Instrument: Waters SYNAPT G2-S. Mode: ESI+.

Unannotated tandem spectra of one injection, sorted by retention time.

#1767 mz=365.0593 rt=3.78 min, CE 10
strong (>40%): m/z 330.2600	121.0532	348.8498	173.9587	189.0529	306.8511
medium (10-40%): m/z 101.0264	239.8356	70.0233	83.0249	113.9390	120.8633	180.0552

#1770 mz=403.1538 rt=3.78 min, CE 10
strong (>40%): m/z 403.1550
medium (10-40%): m/z 333.0782
weak (<10%): m/z 282.0977	295.0459	360.1696	271.8056	394.7472	393.1546	335.0964	359.1206	398.3366	216.9541	255.1277	153.8684	262.0319	334.0860	73.1038	206.8656	210.9477	231.1950	313.2582	392.4045	93.0080	215.0343	260.1057	342.1332

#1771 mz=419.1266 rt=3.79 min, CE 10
strong (>40%): m/z 419.1273
medium (10-40%): m/z 98.0066	209.7711	287.9826	286.0913
weak (<10%): m/z 404.0102	187.9537	91.0289	374.8190	78.8958	212.7732	324.7533	252.8487	279.0137	363.3531	396.3662

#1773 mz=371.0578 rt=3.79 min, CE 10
strong (>40%): m/z 179.0337
medium (10-40%): m/z 179.0552	131.0519	133.0285	272.0219	325.0552	237.0934	371.0539	191.0553	151.0372	320.9502	161.0584	260.9875	336.7326	185.8801	216.9775
weak (<10%): m/z 171.8418	268.3053	289.0308	192.0641	255.9056

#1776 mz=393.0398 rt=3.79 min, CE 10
strong (>40%): m/z 217.0875	178.0447
medium (10-40%): m/z 218.9797	317.1073	73.8935	114.9876	163.0365	310.2314	324.3773

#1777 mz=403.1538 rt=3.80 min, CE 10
strong (>40%): m/z 403.1538
medium (10-40%): m/z 335.0912
weak (<10%): m/z 134.0358	387.8906	145.0262	81.9721	333.1003	86.9880	156.1007	68.0069	77.0939	159.1206	179.7822	240.1190	314.8650	99.1259	138.9666	229.1264	245.2664

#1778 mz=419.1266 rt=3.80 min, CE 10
strong (>40%): m/z 255.1352	330.8987	378.0128	404.1202	203.9813	419.1293	260.9107	150.0238	163.0378	159.0214	224.8007	112.9368	81.9699	83.8814	302.9532	364.3328	397.0671	413.0189

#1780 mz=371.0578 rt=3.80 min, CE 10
strong (>40%): m/z 179.0326
medium (10-40%): m/z 140.0428	311.9151	250.7973	112.0098	163.0366	192.0322	258.1005	355.1724	187.0350
weak (<10%): m/z 219.0241	167.0278	163.0310	177.0536	233.0424	176.0449	227.0212	183.7882	215.0322

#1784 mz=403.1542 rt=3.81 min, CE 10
strong (>40%): m/z 403.1558
medium (10-40%): m/z 270.8085	305.1999	317.3253	245.0968
weak (<10%): m/z 316.8816	287.9641	335.0917	393.0210	190.7803	202.1847	234.7322	261.1593	56.0288	79.9230	81.9768	216.9534

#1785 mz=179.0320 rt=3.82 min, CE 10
strong (>40%): m/z 163.0364	179.0307	124.0458
medium (10-40%): m/z 136.9469	58.0015

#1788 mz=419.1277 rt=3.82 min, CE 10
strong (>40%): m/z 185.0704	147.1102	419.1260	202.8910	271.2343
medium (10-40%): m/z 301.1156	339.7075	231.9634	109.9401	250.0602	69.8971	106.9249	370.7767

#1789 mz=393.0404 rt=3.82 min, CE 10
strong (>40%): m/z 234.0310	393.0424	365.0493	170.2113	222.0139	257.8969	365.4265

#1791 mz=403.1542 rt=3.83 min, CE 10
strong (>40%): m/z 403.1522
medium (10-40%): m/z 208.8353	370.8524	244.8797	252.7880	130.1457	256.8994	384.3629

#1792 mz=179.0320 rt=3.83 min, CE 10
strong (>40%): m/z 179.0308	129.1167	118.0350
medium (10-40%): m/z 135.0427	100.9315	70.0120	140.8993

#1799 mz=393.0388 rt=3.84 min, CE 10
strong (>40%): m/z 323.7538	388.6522	302.0382	229.0338	269.0848	347.0374	253.2398
medium (10-40%): m/z 187.0155	52.9665	192.8842	193.2201	278.2153	352.9708	368.0772	58.8937	87.9446	167.9989

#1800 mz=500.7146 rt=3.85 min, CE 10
strong (>40%): m/z 378.8389	149.0248	278.0873	436.2009	270.9839
medium (10-40%): m/z 473.2634	84.0437	172.1399	441.7985	443.8061	154.9270	228.2274	301.2824	389.4605	400.0795	126.8706	225.0902	235.9916	416.2565	455.2587

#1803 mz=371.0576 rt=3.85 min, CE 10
strong (>40%): m/z 179.0317	261.0372
medium (10-40%): m/z 133.0280	187.0391	221.0422	122.0314	308.7978	161.0173	67.0555	139.0893	171.0450	161.0221	344.0458	325.0408	178.0563	135.0443	147.0439	307.0466	175.0365	311.2889	57.0177	114.9572	167.8653	325.0493	141.0144	328.9531

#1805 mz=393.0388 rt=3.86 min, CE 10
strong (>40%): m/z 217.9637	376.0236	67.0383	76.0204	278.9935	85.1105	233.0286	286.3569	372.2997

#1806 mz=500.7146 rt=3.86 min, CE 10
strong (>40%): m/z 278.8067	435.1924	85.9176	123.0427	135.9946	345.9278	441.1027	436.1972	361.7622
medium (10-40%): m/z 317.9289	71.0051	116.8583	313.3106	446.9746	192.0000	234.1600	302.8904	308.1084	327.8800	452.0159	79.9572	113.9682	238.0710	258.8524	341.3434	341.9211	413.9121	71.0018

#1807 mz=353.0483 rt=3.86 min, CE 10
strong (>40%): m/z 179.0327	307.0388	228.8890	267.9409	243.0579	118.0329	131.0799	289.1024
medium (10-40%): m/z 53.9649	170.2070

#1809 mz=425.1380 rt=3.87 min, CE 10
strong (>40%): m/z 425.1362
weak (<10%): m/z 265.7721	348.0942	228.0495	345.8815	201.0300	247.0414	292.2257	83.8894	256.1871	293.0787	293.0934	110.9760	366.0776	77.9885	314.1829	290.9722	312.8833	84.9793	251.2196	87.9917	407.1815

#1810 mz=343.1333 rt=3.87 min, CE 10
strong (>40%): m/z 343.1332
weak (<10%): m/z 290.3470	326.6569	172.9931	310.9354	147.9889	238.7695	297.0690	176.9498	87.0411

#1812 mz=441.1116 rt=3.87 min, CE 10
strong (>40%): m/z 441.1132
medium (10-40%): m/z 296.9762
weak (<10%): m/z 52.9400	340.0176	187.1719	86.0952	180.1176	66.0021	187.9518	53.9978	217.1981	218.9764	402.1172

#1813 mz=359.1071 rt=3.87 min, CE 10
strong (>40%): m/z 359.1091
medium (10-40%): m/z 302.8190	86.9041	51.9610	53.8975	318.8962	335.8061	242.1498	341.3474

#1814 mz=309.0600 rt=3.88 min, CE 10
strong (>40%): m/z 211.8654	149.0597	309.0628	216.9457	268.9129	118.9608	98.9757	215.9115	108.1294	254.7323
medium (10-40%): m/z 309.0569

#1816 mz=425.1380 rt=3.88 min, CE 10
strong (>40%): m/z 425.1383
weak (<10%): m/z 232.0167	293.0961	298.0920	406.0922	264.1742	305.1311	213.9548	338.3014	55.9220	166.1171	177.0558	306.1466	341.1089	343.0081

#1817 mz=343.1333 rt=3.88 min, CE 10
strong (>40%): m/z 343.1346
weak (<10%): m/z 123.0434	124.0448	243.3024	327.0968	232.9898	154.1315	77.0387	123.0228	181.0816

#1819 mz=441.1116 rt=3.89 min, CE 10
strong (>40%): m/z 441.1136
medium (10-40%): m/z 403.7135	305.8607	319.9976
weak (<10%): m/z 383.9938	306.9470	317.0801	410.7248	311.0628	59.9091	438.7946	309.0948	386.9615	240.9594	294.2956	342.7618	108.0093	242.0566	338.1162	84.8650	110.9876	262.0319

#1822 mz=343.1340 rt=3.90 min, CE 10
strong (>40%): m/z 343.1324
weak (<10%): m/z 124.0476	173.9703	184.9366	269.0921	251.2163	252.9999	68.0567	52.9020	263.9474	245.9686	264.0248	71.8935	87.0026	194.0297	329.2035	337.1216	236.0537

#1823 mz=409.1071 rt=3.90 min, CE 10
strong (>40%): m/z 409.1080
medium (10-40%): m/z 185.0428	256.0278
weak (<10%): m/z 145.0289	212.9978	185.0354	392.9865	400.3902	205.0039	225.1217	354.9583	118.0092	204.9855	212.8968	247.0575	248.9665	376.8064	383.9102	57.0287	238.9062
